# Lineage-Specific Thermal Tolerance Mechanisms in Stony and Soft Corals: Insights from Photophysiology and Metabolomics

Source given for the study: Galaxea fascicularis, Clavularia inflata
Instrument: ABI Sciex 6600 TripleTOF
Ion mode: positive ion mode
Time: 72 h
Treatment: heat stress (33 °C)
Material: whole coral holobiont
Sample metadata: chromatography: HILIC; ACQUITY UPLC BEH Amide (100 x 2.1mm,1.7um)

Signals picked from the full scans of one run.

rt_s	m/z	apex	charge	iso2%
142	611.540	2.7e6	-	-
142	88.290	2.6e6	-	-
142	89.619	2.5e6	-	-
142	312.326	1.8e6	-	-
142	89.843	1.4e6	-	-
142	780.591	1.2e7	1	-
142	808.622	7.8e6	1	-
142	814.627	7.5e6	1	-
142	804.549	5.0e6	1	-
142	904.592	4.7e6	1	-
142	392.292	3.0e6	-	-
142	854.557	1.8e6	-	-
142	669.551	1.5e6	-	-
142	85.175	1.2e6	-	-
142	882.576	1.0e6	-	-
143	790.572	1.2e7	1	-
143	86.953	4.8e6	-	-
143	738.541	3.5e6	-	-
143	361.274	2.6e6	-	-
143	875.599	2.3e6	-	-
143	200.153	2.3e6	-	-
143	87.064	2.0e6	-	-
143	638.504	1.6e6	-	-
143	101.035	1.3e6	-	-
143	613.553	1.3e6	-	-
143	751.626	1.1e6	-	-
143	82.508	1.1e6	-	-
144	817.600	6.0e6	-	-
144	756.589	4.0e6	1	-
144	375.260	2.6e6	-	-
144	724.526	2.2e6	-	-
144	794.568	1.9e6	-	-
144	748.527	1.6e6	-	-
144	498.379	1.6e6	-	-
144	740.559	1.1e7	1	-
144	576.389	9.3e6	1	-
144	772.620	6.8e6	1	-
144	84.285	5.8e6	-	-
144	474.379	5.4e6	-	-
144	496.363	3.2e6	-	-
